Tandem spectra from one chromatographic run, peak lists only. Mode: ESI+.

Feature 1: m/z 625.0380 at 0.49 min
[477.990] 4 | [540.006] 12 | [558.016] 4 | [622.029] 100 | [623.031] 17

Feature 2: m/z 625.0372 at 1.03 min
[477.991] 5 | [540.006] 12 | [558.017] 4 | [622.029] 100 | [623.032] 17

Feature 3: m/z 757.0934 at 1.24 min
[136.073] 16 | [141.074] 3 | [644.011] 100 | [645.014] 16

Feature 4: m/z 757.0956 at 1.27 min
[136.073] 24 | [140.067] 4 | [644.011] 100 | [645.017] 18

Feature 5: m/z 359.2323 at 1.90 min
[139.085] 3 | [202.104] 9 | [209.163] 6 | [211.109] 4 | [237.143] 15 | [238.148] 7 | [246.149] 100 | [247.154] 5 | [249.158] 14 | [265.123] 18
[266.126] 6 | [283.135] 31 | [301.143] 24 | [311.127] 19 | [329.144] 11

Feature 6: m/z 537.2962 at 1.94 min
[249.158] 7 | [265.125] 9 | [266.123] 5 | [283.132] 14 | [301.143] 22 | [311.128] 100 | [312.131] 21 | [329.139] 53 | [330.142] 10 | [491.291] 15
[492.294] 6

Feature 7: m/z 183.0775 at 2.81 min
[97.968] 5 | [98.975] 12 | [100.991] 100 | [101.992] 5 | [104.030] 5 | [112.992] 6 | [113.036] 6 | [115.007] 7 | [116.987] 4 | [117.041] 8
[119.001] 30 | [122.040] 5 | [122.949] 5 | [124.991] 8 | [126.045] 11 | [130.045] 8 | [137.012] 12 | [139.051] 25 | [140.958] 5 | [143.005] 5
[145.017] 68 | [146.020] 12 | [161.012] 6 | [161.064] 14 | [163.027] 75 | [164.031] 4 | [181.038] 22

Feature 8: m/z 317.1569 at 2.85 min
[317.156] 100

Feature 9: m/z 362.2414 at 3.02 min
[361.183] 22 | [362.193] 3 | [362.241] 100

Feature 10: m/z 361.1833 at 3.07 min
[194.113] 3 | [361.183] 100

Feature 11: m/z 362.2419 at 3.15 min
[362.242] 100

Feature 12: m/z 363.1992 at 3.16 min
[362.242] 19 | [363.199] 100

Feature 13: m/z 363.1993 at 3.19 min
[362.167] 1 | [362.242] 42 | [363.133] 1 | [363.199] 100 | [363.244] 11

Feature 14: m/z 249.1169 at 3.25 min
[98.975] 5 | [100.029] 5 | [100.991] 35 | [101.995] 4 | [117.037] 8 | [119.001] 12 | [124.989] 6 | [126.044] 9 | [137.013] 5 | [139.051] 36
[143.002] 11 | [145.017] 88 | [152.056] 5 | [160.055] 5 | [160.993] 6 | [161.064] 61 | [163.027] 76 | [171.031] 7 | [174.072] 7 | [179.003] 4
[181.038] 20 | [183.078] 25 | [189.043] 100 | [190.045] 10 | [196.083] 7 | [205.040] 5 | [205.091] 36 | [207.054] 71 | [215.023] 6 | [215.055] 6
[225.062] 9 | [227.103] 48 | [231.056] 6 | [233.070] 90 | [234.076] 9 | [249.116] 38

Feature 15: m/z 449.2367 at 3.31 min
[81.070] 3 | [89.059] 2 | [133.086] 3 | [177.068] 6 | [449.235] 100

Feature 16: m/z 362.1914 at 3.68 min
[89.060] 20 | [133.085] 19 | [163.028] 8 | [174.072] 3 | [175.069] 2 | [177.112] 15 | [183.077] 2 | [189.044] 9 | [196.084] 4 | [199.094] 2
[207.055] 4 | [218.101] 3 | [233.071] 12 | [234.076] 3 | [243.119] 3 | [251.079] 12 | [259.085] 2 | [277.099] 4 | [278.101] 5 | [287.148] 2
[315.152] 3 | [331.176] 2 | [337.167] 3 | [337.670] 6 | [359.187] 5 | [359.685] 11 | [360.186] 7 | [362.191] 100

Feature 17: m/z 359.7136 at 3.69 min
[89.060] 61 | [133.086] 72 | [189.043] 100 | [233.069] 68 | [251.080] 91

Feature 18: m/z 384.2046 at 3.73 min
[87.045] 1 | [89.059] 11 | [133.085] 9 | [134.088] 1 | [145.019] 2 | [161.065] 1 | [166.089] 1 | [174.071] 1 | [177.111] 5 | [189.044] 3
[196.086] 1 | [199.095] 1 | [207.053] 3 | [218.100] 1 | [221.139] 2 | [233.069] 5 | [234.075] 2 | [251.080] 2 | [259.084] 1 | [277.096] 2
[321.121] 1 | [359.687] 2 | [365.150] 1 | [381.192] 2 | [381.697] 8 | [382.201] 3 | [382.698] 2 | [384.204] 100

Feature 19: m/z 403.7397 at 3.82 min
[89.060] 74 | [133.087] 100 | [177.112] 49 | [196.085] 42 | [240.118] 30 | [381.196] 47

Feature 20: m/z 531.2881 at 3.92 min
[89.061] 3 | [133.086] 3 | [177.110] 1 | [217.107] 1 | [233.070] 1 | [261.131] 1 | [305.153] 1 | [349.183] 2 | [361.187] 1 | [393.208] 2
[394.213] 1 | [405.206] 1 | [437.236] 3 | [438.241] 1 | [449.236] 2 | [450.239] 1 | [481.264] 3 | [482.264] 1 | [493.260] 1 | [494.267] 1
[506.268] 1 | [507.276] 1 | [525.287] 2 | [528.279] 11 | [528.781] 6 | [529.285] 3 | [531.288] 100

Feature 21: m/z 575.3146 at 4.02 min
[87.043] 1 | [89.060] 4 | [133.085] 7 | [144.074] 1 | [145.084] 1 | [177.112] 3 | [221.138] 1 | [233.069] 1 | [305.155] 1 | [321.124] 1
[361.184] 1 | [393.211] 2 | [405.206] 1 | [406.216] 1 | [437.232] 2 | [449.232] 1 | [481.259] 3 | [493.254] 1 | [494.262] 1 | [516.283] 1
[525.291] 2 | [537.286] 1 | [569.309] 1 | [570.317] 1 | [572.305] 7 | [572.805] 6 | [573.310] 2 | [575.314] 100

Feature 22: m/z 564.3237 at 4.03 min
[87.045] 11 | [89.059] 55 | [133.085] 100 | [134.086] 14 | [144.076] 17 | [145.088] 15 | [177.111] 24 | [261.130] 15 | [305.154] 13 | [349.180] 25
[361.190] 14 | [393.208] 36 | [394.209] 16 | [437.238] 42 | [449.232] 13 | [481.259] 59 | [482.264] 14 | [493.261] 16 | [523.272] 18 | [525.287] 52
[526.300] 11 | [532.255] 13 | [537.281] 15

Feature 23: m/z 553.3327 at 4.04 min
[80.949] 6 | [89.058] 12 | [133.084] 12 | [177.113] 5 | [516.283] 100 | [516.787] 55 | [517.289] 20 | [517.793] 7

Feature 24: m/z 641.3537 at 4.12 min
[89.060] 2 | [133.085] 2 | [144.076] 1 | [177.111] 1 | [305.156] 1 | [349.183] 1 | [393.210] 1 | [437.237] 1 | [481.262] 2 | [493.265] 1
[525.289] 2 | [526.294] 1 | [537.290] 1 | [569.315] 1 | [570.321] 1 | [581.317] 1 | [613.341] 1 | [625.341] 1 | [638.345] 5 | [638.849] 3
[639.348] 2 | [639.845] 1 | [641.354] 100

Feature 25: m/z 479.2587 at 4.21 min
[89.060] 9 | [133.085] 8 | [177.112] 9 | [189.045] 4 | [207.053] 3 | [233.069] 6 | [277.098] 5 | [361.183] 3 | [393.208] 6 | [405.209] 6
[437.237] 7 | [449.236] 8 | [477.252] 35 | [479.258] 100

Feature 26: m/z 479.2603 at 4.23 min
[89.060] 77 | [133.085] 85 | [144.076] 8 | [145.088] 13 | [177.112] 26 | [251.078] 12 | [277.093] 9 | [305.157] 8 | [349.180] 16 | [361.183] 9
[393.209] 26 | [405.212] 13 | [437.236] 30 | [449.237] 19 | [477.253] 30 | [479.257] 100

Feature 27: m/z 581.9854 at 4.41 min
[89.060] 8 | [133.085] 5 | [144.079] 2 | [166.091] 2 | [177.111] 3 | [221.138] 2 | [287.145] 1 | [349.184] 1 | [437.233] 2 | [449.232] 2
[481.258] 3 | [493.265] 2 | [525.289] 3 | [537.290] 3 | [538.295] 2 | [569.313] 5 | [579.982] 10 | [580.312] 11 | [581.985] 100

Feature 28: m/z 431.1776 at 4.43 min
[124.937] 14 | [142.948] 1 | [185.114] 4 | [186.119] 1 | [287.063] 12 | [288.066] 1 | [425.161] 1 | [431.178] 100

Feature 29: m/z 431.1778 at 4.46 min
[124.937] 15 | [185.114] 4 | [287.063] 13 | [288.067] 1 | [431.178] 100

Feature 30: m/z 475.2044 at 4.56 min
[124.937] 7 | [201.113] 8 | [229.144] 5 | [287.061] 6 | [331.091] 6 | [417.171] 6 | [459.256] 11 | [475.204] 100

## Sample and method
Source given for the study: Marine Sediment
Mass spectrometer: impact
Study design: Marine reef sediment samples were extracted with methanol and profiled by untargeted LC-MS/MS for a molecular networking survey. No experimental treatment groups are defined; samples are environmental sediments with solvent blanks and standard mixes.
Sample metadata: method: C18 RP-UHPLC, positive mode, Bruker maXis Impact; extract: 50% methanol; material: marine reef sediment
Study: SEED Sediment Samples Dec 2018
Keywords: Marine Sediment, Reef, Soil
